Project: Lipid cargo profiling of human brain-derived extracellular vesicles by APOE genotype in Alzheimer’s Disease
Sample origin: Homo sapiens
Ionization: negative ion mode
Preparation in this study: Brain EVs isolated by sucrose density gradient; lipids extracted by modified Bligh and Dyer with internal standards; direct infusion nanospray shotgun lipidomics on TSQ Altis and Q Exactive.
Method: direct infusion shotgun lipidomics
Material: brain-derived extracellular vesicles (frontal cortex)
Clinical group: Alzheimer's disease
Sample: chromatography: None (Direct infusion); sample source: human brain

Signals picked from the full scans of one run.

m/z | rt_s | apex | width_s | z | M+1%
763.511 | 193 | 4.5e4 | 5 | - | -
845.538 | 193 | 4.3e4 | 7 | - | -
872.641 | 193 | 3.7e4 | 5 | - | -
601.323 | 194 | 4.8e4 | 12 | - | -
571.497 | 194 | 4.8e4 | 12 | - | -
661.548 | 195 | 4.9e4 | 12 | - | -
820.951 | 195 | 3.1e4 | 7 | - | -
779.521 | 196 | 4.5e4 | 4 | - | -
860.674 | 196 | 3.9e4 | 3 | - | -
779.581 | 196 | 1.1e5 | 8 | 1 | 42
760.551 | 196 | 7.3e4 | 14 | - | -
846.504 | 196 | 6.2e4 | 13 | - | -
890.686 | 196 | 5.8e4 | 12 | - | -
825.526 | 196 | 4.9e4 | 4 | - | -
603.532 | 196 | 4.5e4 | 5 | - | -
623.529 | 196 | 4.5e4 | 13 | - | -
896.492 | 196 | 3.6e4 | 6 | - | -
631.509 | 197 | 7.0e4 | 9 | - | -
681.524 | 197 | 4.4e4 | 5 | - | -
659.520 | 197 | 9.4e4 | 3 | - | -
836.620 | 197 | 8.2e4 | 3 | - | -
723.498 | 197 | 8.2e4 | 8 | - | -
865.504 | 197 | 6.5e4 | 10 | - | -
856.537 | 197 | 6.2e4 | 3 | - | -
770.364 | 197 | 5.6e4 | 8 | - | -
984.828 | 197 | 5.6e4 | 22 | - | -
915.526 | 197 | 5.2e4 | 5 | - | -
811.569 | 197 | 5.2e4 | 4 | - | -
727.529 | 197 | 4.8e4 | 4 | - | -
835.568 | 197 | 4.8e4 | 4 | - | -
886.654 | 197 | 4.8e4 | 7 | - | -
821.517 | 197 | 4.6e4 | 9 | - | -
855.507 | 197 | 4.6e4 | 6 | - | -
854.521 | 197 | 4.6e4 | 4 | - | -
894.946 | 197 | 4.4e4 | 4 | - | -
860.595 | 197 | 4.0e4 | 4 | - | -
692.943 | 197 | 4.0e4 | 5 | - | -
660.554 | 198 | 6.8e4 | 39 | - | -
655.564 | 198 | 3.7e4 | 7 | - | -
901.546 | 200 | 1.3e5 | 3 | - | -
841.581 | 200 | 1.3e5 | 4 | - | -
819.519 | 200 | 9.8e4 | 7 | - | -
822.529 | 200 | 9.4e4 | 17 | - | -
934.943 | 200 | 8.7e4 | 5 | - | -
850.524 | 200 | 7.9e4 | 7 | - | -
808.511 | 200 | 7.2e4 | 18 | - | -
823.566 | 200 | 6.9e4 | 14 | - | -
798.530 | 200 | 6.8e4 | 8 | - | -
788.583 | 200 | 6.2e4 | 12 | - | -
805.544 | 200 | 6.0e4 | 3 | - | -
563.336 | 200 | 5.6e4 | 30 | - | -
819.536 | 200 | 5.5e4 | 23 | - | -
650.368 | 200 | 5.3e4 | 12 | - | -
709.442 | 200 | 5.2e4 | 6 | - | -
872.640 | 200 | 5.0e4 | 7 | - | -
844.948 | 200 | 5.0e4 | 11 | - | -
918.949 | 200 | 4.1e4 | 4 | - | -
711.479 | 200 | 4.1e4 | 4 | - | -
866.593 | 201 | 1.3e5 | 6 | - | -
808.527 | 201 | 1.2e5 | 4 | - | -
767.543 | 201 | 1.2e5 | 3 | - | -
792.555 | 201 | 1.1e5 | 2 | - | -
745.559 | 201 | 1.1e5 | 5 | - | -
872.842 | 201 | 1.1e5 | 18 | - | -
795.597 | 201 | 1.0e5 | 4 | - | -
722.514 | 201 | 1.0e5 | 9 | - | -
794.951 | 201 | 9.9e4 | 3 | - | -
728.012 | 201 | 9.4e4 | 9 | - | -
778.539 | 201 | 8.6e4 | 6 | - | -
812.509 | 201 | 7.4e4 | 7 | - | -
787.569 | 201 | 7.1e4 | 5 | - | -
851.659 | 201 | 6.6e4 | 8 | - | -
835.647 | 201 | 6.3e4 | 5 | - | -
842.550 | 201 | 6.2e4 | 14 | - | -
986.936 | 201 | 5.5e4 | 23 | - | -
622.372 | 201 | 5.2e4 | 9 | - | -
724.529 | 201 | 4.9e4 | 7 | - | -
779.521 | 201 | 4.4e4 | 3 | - | -
564.585 | 201 | 3.3e4 | 8 | - | -
799.566 | 201 | 7.6e4 | 4 | - | -
754.517 | 201 | 6.1e4 | 8 | - | -
751.529 | 201 | 4.5e4 | 6 | - | -
632.492 | 201 | 4.5e4 | 10 | - | -
737.511 | 201 | 4.2e4 | 8 | - | -
822.634 | 203 | 1.3e5 | 4 | - | -
850.637 | 203 | 1.2e5 | 5 | - | -
877.629 | 203 | 1.2e5 | 9 | - | -
932.524 | 203 | 1.2e5 | 6 | - | -
862.609 | 203 | 1.2e5 | 5 | - | -
834.565 | 203 | 1.1e5 | 4 | - | -
791.542 | 203 | 1.1e5 | 6 | - | -
826.491 | 203 | 1.1e5 | 13 | 1 | 43
780.569 | 203 | 1.1e5 | 5 | - | -
772.551 | 203 | 1.0e5 | 5 | - | -
717.528 | 203 | 9.8e4 | 6 | - | -
823.530 | 203 | 9.4e4 | 6 | - | -
769.571 | 203 | 9.0e4 | 5 | - | -
821.858 | 203 | 8.4e4 | 9 | - | -
728.525 | 203 | 7.9e4 | 5 | - | -
860.673 | 203 | 7.5e4 | 3 | - | -
819.616 | 203 | 7.4e4 | 5 | - | -
903.609 | 203 | 7.1e4 | 18 | - | -
881.520 | 203 | 6.6e4 | 4 | - | -
893.538 | 203 | 6.4e4 | 16 | - | -
876.589 | 203 | 6.2e4 | 4 | - | -
832.515 | 203 | 5.9e4 | 6 | - | -
846.622 | 203 | 5.8e4 | 6 | - | -
931.639 | 203 | 5.6e4 | 29 | - | -
800.508 | 203 | 5.5e4 | 8 | - | -
736.405 | 203 | 5.5e4 | 8 | - | -
727.475 | 203 | 5.3e4 | 10 | - | -
807.503 | 203 | 5.2e4 | 4 | - | -
886.942 | 203 | 5.1e4 | 14 | - | -
837.625 | 203 | 5.0e4 | 6 | - | -
984.828 | 203 | 5.0e4 | 8 | - | -
592.363 | 203 | 5.0e4 | 7 | - | -
818.629 | 203 | 4.9e4 | 12 | - | -
570.466 | 203 | 4.7e4 | 10 | - | -
565.439 | 203 | 4.3e4 | 6 | - | -
712.989 | 203 | 1.1e5 | 4 | - | -
934.539 | 203 | 9.9e4 | 5 | - | -
784.508 | 203 | 9.0e4 | 5 | - | -
782.532 | 203 | 8.4e4 | 9 | - | -
714.500 | 203 | 8.3e4 | 7 | - | -
832.645 | 203 | 8.3e4 | 5 | - | -
658.573 | 203 | 7.8e4 | 8 | - | -
614.529 | 203 | 6.2e4 | 10 | - | -
865.574 | 203 | 6.2e4 | 10 | - | -
742.941 | 203 | 5.8e4 | 6 | - | -
902.840 | 203 | 5.0e4 | 8 | - | -
668.379 | 203 | 5.0e4 | 9 | - | -
841.536 | 203 | 4.4e4 | 7 | - | -
839.641 | 205 | 2.5e4 | 6 | - | -
868.951 | 207 | 1.3e5 | 3 | - | -
696.607 | 207 | 1.1e5 | 3 | - | -
792.938 | 207 | 7.1e4 | 4 | - | -
781.521 | 207 | 6.3e4 | 3 | - | -
739.005 | 207 | 5.9e4 | 14 | - | -
871.951 | 207 | 5.5e4 | 14 | - | -
834.950 | 207 | 5.2e4 | 3 | - | -
649.401 | 207 | 4.9e4 | 5 | - | -
867.522 | 207 | 4.8e4 | 3 | - | -
793.558 | 207 | 4.8e4 | 5 | - | -
792.956 | 207 | 4.4e4 | 6 | - | -
709.442 | 207 | 4.2e4 | 18 | - | -
802.960 | 207 | 4.2e4 | 6 | - | -
752.536 | 207 | 4.2e4 | 12 | - | -
664.383 | 208 | 2.4e4 | 4 | - | -
564.585 | 210 | 3.5e4 | 3 | - | -
902.840 | 210 | 2.8e4 | 4 | - | -
836.579 | 211 | 1.3e5 | 3 | 1 | 53
759.538 | 211 | 1.3e5 | 3 | - | -
866.593 | 211 | 1.3e5 | 3 | - | -
833.519 | 211 | 1.3e5 | 3 | - | -
803.564 | 211 | 1.2e5 | 2 | - | -
636.352 | 211 | 1.2e5 | 2 | - | -
658.239 | 211 | 1.2e5 | 3 | - | -
806.534 | 211 | 1.2e5 | 3 | 1 | 63
863.640 | 211 | 1.2e5 | 2 | - | -
845.567 | 211 | 1.2e5 | 2 | - | -
775.533 | 211 | 1.2e5 | 3 | - | -
725.477 | 211 | 1.2e5 | 3 | 1 | 49
786.567 | 211 | 1.1e5 | 3 | - | -
780.570 | 211 | 1.1e5 | 3 | - | -
728.561 | 211 | 1.1e5 | 2 | - | -
575.482 | 211 | 1.1e5 | 3 | - | -
742.333 | 211 | 1.1e5 | 2 | - | -
736.506 | 211 | 1.1e5 | 5 | - | -
724.989 | 211 | 1.1e5 | 5 | - | -
780.517 | 211 | 1.1e5 | 2 | - | -
818.550 | 211 | 1.1e5 | 3 | 1 | 55
844.609 | 211 | 1.1e5 | 3 | 1 | 43
712.487 | 211 | 1.1e5 | 3 | - | -
745.503 | 211 | 1.1e5 | 3 | 1 | 73
803.528 | 211 | 1.0e5 | 2 | - | -
862.609 | 211 | 1.0e5 | 3 | - | -
852.576 | 211 | 9.4e4 | 3 | 1 | 74
818.582 | 211 | 9.3e4 | 2 | - | -
853.847 | 211 | 9.2e4 | 6 | - | -
821.535 | 211 | 8.7e4 | 2 | - | -
599.529 | 211 | 8.7e4 | 2 | - | -
779.581 | 211 | 8.5e4 | 2 | 1 | 48
772.551 | 211 | 8.2e4 | 3 | - | -
754.538 | 211 | 8.1e4 | 5 | - | -
858.625 | 211 | 8.1e4 | 3 | 1 | 67
819.519 | 211 | 8.0e4 | 5 | - | -
832.645 | 211 | 7.9e4 | 5 | - | -
752.502 | 211 | 7.7e4 | 3 | - | -
782.532 | 211 | 7.5e4 | 3 | - | -
651.477 | 211 | 7.5e4 | 3 | - | -
843.596 | 211 | 7.2e4 | 3 | - | -
784.507 | 211 | 7.2e4 | 3 | - | -
850.559 | 211 | 7.2e4 | 7 | - | -
830.554 | 211 | 6.8e4 | 6 | - | -
781.537 | 211 | 6.6e4 | 3 | - | -
949.530 | 211 | 6.5e4 | 5 | - | -
899.531 | 211 | 6.3e4 | 9 | - | -
650.368 | 211 | 6.3e4 | 2 | - | -
763.511 | 211 | 6.2e4 | 3 | - | -
659.539 | 211 | 6.2e4 | 13 | - | -
599.321 | 211 | 5.9e4 | 6 | - | -
634.337 | 211 | 5.8e4 | 5 | - | -
571.497 | 211 | 5.8e4 | 4 | - | -
723.518 | 211 | 5.7e4 | 19 | - | -
800.509 | 211 | 5.7e4 | 7 | - | -
889.580 | 211 | 5.2e4 | 2 | - | -
919.839 | 211 | 5.2e4 | 6 | - | -
711.479 | 211 | 5.1e4 | 9 | - | -
660.236 | 211 | 5.0e4 | 3 | - | -
696.374 | 211 | 5.0e4 | 7 | - | -
847.627 | 211 | 4.8e4 | 3 | - | -
765.528 | 211 | 4.7e4 | 4 | - | -
729.384 | 211 | 4.7e4 | 5 | - | -
688.267 | 211 | 4.7e4 | 7 | - | -
601.324 | 211 | 4.3e4 | 7 | - | -
772.520 | 211 | 4.3e4 | 13 | - | -
820.951 | 211 | 4.3e4 | 6 | - | -
844.949 | 211 | 4.2e4 | 5 | - | -
874.840 | 211 | 4.2e4 | 4 | - | -
658.527 | 211 | 1.1e5 | 3 | - | -
804.540 | 211 | 1.1e5 | 3 | - | -
626.529 | 211 | 1.0e5 | 3 | 1 | 63
901.546 | 211 | 9.9e4 | 5 | - | -
988.846 | 211 | 9.8e4 | 3 | - | -
738.504 | 211 | 9.6e4 | 3 | - | -
875.678 | 211 | 9.5e4 | 3 | - | -
844.536 | 211 | 8.2e4 | 3 | - | -
727.492 | 211 | 7.3e4 | 5 | - | -
627.560 | 211 | 7.1e4 | 5 | - | -
655.564 | 211 | 5.6e4 | 2 | - | -
699.479 | 211 | 5.0e4 | 6 | - | -
587.319 | 211 | 4.4e4 | 8 | - | -
686.858 | 211 | 4.3e4 | 3 | - | -
888.852 | 211 | 3.9e4 | 6 | - | -
776.962 | 211 | 3.5e4 | 4 | - | -
902.607 | 214 | 1.3e5 | 2 | - | -
877.628 | 214 | 1.2e5 | 2 | - | -
654.560 | 214 | 1.1e5 | 2 | - | -
631.489 | 214 | 9.9e4 | 3 | 1 | 32
670.592 | 214 | 8.5e4 | 6 | - | -
814.524 | 214 | 8.1e4 | 2 | - | -
874.610 | 214 | 7.9e4 | 2 | - | -
589.498 | 214 | 7.8e4 | 3 | - | -
866.659 | 214 | 7.2e4 | 6 | - | -
711.981 | 214 | 6.9e4 | 3 | - | -
714.499 | 214 | 5.7e4 | 3 | - | -
756.518 | 214 | 5.2e4 | 4 | - | -
704.962 | 214 | 4.7e4 | 6 | - | -
710.623 | 214 | 4.6e4 | 5 | - | -
753.505 | 214 | 4.5e4 | 3 | - | -
652.384 | 214 | 4.3e4 | 5 | - | -
773.554 | 214 | 4.1e4 | 5 | - | -
927.938 | 214 | 4.1e4 | 5 | - | -
594.379 | 214 | 3.8e4 | 5 | - | -
754.554 | 214 | 3.8e4 | 3 | - | -
893.538 | 214 | 5.6e4 | 9 | - | -
846.504 | 214 | 5.4e4 | 3 | - | -
842.952 | 214 | 3.6e4 | 8 | - | -
736.405 | 214 | 3.4e4 | 4 | - | -
827.494 | 214 | 3.4e4 | 5 | - | -
638.368 | 214 | 2.7e4 | 5 | - | -
809.533 | 214 | 2.7e4 | 5 | - | -
562.588 | 216 | 6.8e4 | 24 | - | -
844.948 | 217 | 2.1e4 | 4 | - | -
894.944 | 217 | 2.2e4 | 3 | - | -
793.559 | 219 | 3.8e4 | 8 | - | -
965.561 | 219 | 3.7e4 | 6 | - | -
715.572 | 219 | 3.5e4 | 7 | - | -
876.652 | 219 | 3.5e4 | 5 | - | -
854.502 | 219 | 6.9e4 | 14 | 1 | 57
820.951 | 219 | 4.7e4 | 4 | - | -
842.548 | 219 | 4.4e4 | 6 | - | -
919.839 | 219 | 3.2e4 | 9 | - | -
727.529 | 220 | 5.0e4 | 4 | - | -
620.357 | 220 | 4.0e4 | 5 | - | -
835.569 | 220 | 3.8e4 | 9 | - | -
650.368 | 220 | 3.6e4 | 10 | - | -
863.613 | 220 | 3.0e4 | 3 | - | -
875.613 | 220 | 2.8e4 | 8 | - | -
724.529 | 220 | 2.7e4 | 5 | - | -
564.585 | 221 | 3.4e4 | 10 | - | -
781.522 | 221 | 4.3e4 | 6 | - | -
866.521 | 221 | 3.4e4 | 3 | - | -
676.950 | 221 | 3.4e4 | 6 | - | -
794.568 | 222 | 6.9e4 | 4 | - | -
743.488 | 222 | 6.0e4 | 6 | - | -
558.594 | 222 | 5.9e4 | 24 | - | -
826.561 | 222 | 4.8e4 | 5 | - | -
856.537 | 222 | 4.8e4 | 4 | - | -
819.537 | 222 | 4.5e4 | 8 | - | -
870.551 | 222 | 3.9e4 | 6 | - | -
931.640 | 222 | 3.6e4 | 4 | - | -
859.628 | 222 | 3.5e4 | 5 | - | -
781.573 | 222 | 3.5e4 | 5 | - | -
838.596 | 222 | 3.4e4 | 4 | - | -
574.497 | 222 | 3.3e4 | 5 | - | -
837.624 | 222 | 3.1e4 | 14 | - | -
702.545 | 222 | 3.0e4 | 6 | - | -
779.521 | 222 | 3.5e4 | 5 | - | -
571.498 | 222 | 3.1e4 | 3 | - | -
847.664 | 224 | 3.5e4 | 3 | - | -
841.537 | 224 | 2.5e4 | 4 | - | -
704.962 | 226 | 3.2e4 | 4 | - | -
844.948 | 226 | 3.0e4 | 6 | - | -
784.509 | 226 | 4.0e4 | 12 | - | -
644.559 | 226 | 2.9e4 | 3 | - | -
563.336 | 227 | 3.2e4 | 5 | - | -
866.593 | 228 | 1.3e5 | 7 | - | -
850.666 | 228 | 1.3e5 | 4 | - | -
725.477 | 228 | 1.3e5 | 9 | - | -
630.207 | 228 | 1.3e5 | 4 | 3 | 169
596.357 | 228 | 1.2e5 | 3 | - | -
932.524 | 228 | 1.2e5 | 6 | - | -
712.487 | 228 | 1.2e5 | 3 | 2 | 113
822.527 | 228 | 1.1e5 | 4 | 1 | 70
833.554 | 228 | 1.1e5 | 5 | - | -
772.551 | 228 | 1.1e5 | 5 | - | -
778.539 | 228 | 1.1e5 | 7 | - | -
901.546 | 228 | 1.0e5 | 6 | - | -
822.634 | 228 | 1.0e5 | 4 | 1 | 57
626.529 | 228 | 1.0e5 | 10 | 1 | 65
724.989 | 228 | 1.0e5 | 4 | - | -
752.560 | 228 | 1.0e5 | 4 | - | -
934.540 | 228 | 1.0e5 | 5 | - | -
850.524 | 228 | 1.0e5 | 4 | - | -
890.603 | 228 | 9.9e4 | 5 | - | -
810.565 | 228 | 9.8e4 | 6 | - | -
765.553 | 228 | 9.2e4 | 4 | - | -
700.501 | 228 | 9.1e4 | 5 | - | -
711.479 | 228 | 9.0e4 | 5 | 2 | 69
820.514 | 228 | 8.6e4 | 5 | - | -
803.526 | 228 | 8.5e4 | 5 | - | -
757.503 | 228 | 8.4e4 | 3 | - | -
934.943 | 228 | 8.4e4 | 9 | - | -
881.520 | 228 | 7.5e4 | 4 | - | -
807.503 | 228 | 7.2e4 | 6 | - | -
594.342 | 228 | 7.0e4 | 6 | - | -
846.622 | 228 | 7.0e4 | 7 | 1 | 72
798.531 | 228 | 6.9e4 | 4 | - | -
727.474 | 228 | 6.9e4 | 6 | - | -
850.559 | 228 | 6.6e4 | 3 | - | -
794.568 | 228 | 6.5e4 | 7 | - | -
830.553 | 228 | 6.5e4 | 4 | - | -
804.516 | 228 | 6.3e4 | 6 | - | -
656.511 | 228 | 6.2e4 | 6 | - | -
893.538 | 228 | 6.1e4 | 5 | - | -
920.945 | 228 | 6.1e4 | 7 | - | -
875.613 | 228 | 6.1e4 | 8 | - | -
823.566 | 228 | 5.9e4 | 8 | - | -
856.537 | 228 | 5.8e4 | 4 | - | -
886.654 | 228 | 5.7e4 | 5 | - | -
565.439 | 228 | 5.6e4 | 7 | - | -
830.521 | 228 | 5.5e4 | 5 | - | -
855.506 | 228 | 5.4e4 | 8 | - | -
802.959 | 228 | 5.3e4 | 9 | - | -
736.405 | 228 | 5.2e4 | 9 | - | -
899.531 | 228 | 5.1e4 | 3 | - | -
828.538 | 228 | 4.8e4 | 8 | - | -
745.522 | 228 | 4.7e4 | 8 | - | -
888.851 | 228 | 4.7e4 | 3 | - | -
614.529 | 228 | 4.6e4 | 17 | - | -
742.941 | 228 | 4.5e4 | 8 | - | -
808.527 | 228 | 1.3e5 | 4 | - | -
877.629 | 228 | 1.3e5 | 6 | - | -
746.513 | 228 | 8.3e4 | 4 | - | -
814.525 | 228 | 7.1e4 | 6 | - | -
561.108 | 228 | 3.4e4 | 5 | - | -
900.625 | 229 | 1.3e5 | 6 | - | -
818.531 | 229 | 1.2e5 | 4 | - | -
930.635 | 229 | 1.2e5 | 7 | - | -
795.597 | 229 | 1.0e5 | 9 | - | -
792.554 | 229 | 9.7e4 | 7 | - | -
842.935 | 229 | 9.5e4 | 5 | - | -
834.565 | 229 | 9.5e4 | 6 | - | -
582.284 | 229 | 9.2e4 | 5 | - | -
968.945 | 229 | 9.0e4 | 8 | - | -
804.955 | 229 | 8.8e4 | 5 | - | -
836.620 | 229 | 8.4e4 | 8 | - | -
914.585 | 229 | 8.3e4 | 5 | - | -
739.510 | 229 | 7.6e4 | 3 | - | -
641.351 | 229 | 7.6e4 | 5 | - | -
827.521 | 229 | 7.1e4 | 4 | - | -
622.373 | 229 | 6.6e4 | 10 | - | -
871.951 | 229 | 6.3e4 | 4 | - | -
655.563 | 229 | 5.6e4 | 7 | - | -
984.827 | 229 | 5.5e4 | 8 | - | -
820.951 | 229 | 5.3e4 | 5 | - | -
681.524 | 229 | 5.2e4 | 5 | - | -
939.837 | 229 | 5.2e4 | 8 | - | -
782.548 | 229 | 4.9e4 | 7 | - | -
845.611 | 229 | 4.9e4 | 8 | - | -
859.628 | 229 | 4.5e4 | 5 | - | -
753.505 | 229 | 4.4e4 | 9 | - | -
687.608 | 229 | 3.7e4 | 4 | - | -
846.504 | 230 | 5.6e4 | 12 | - | -
754.576 | 230 | 4.7e4 | 8 | - | -
876.878 | 230 | 3.1e4 | 6 | - | -
798.564 | 231 | 6.7e4 | 6 | - | -
902.841 | 231 | 3.4e4 | 15 | - | -
819.536 | 231 | 2.4e4 | 3 | - | -
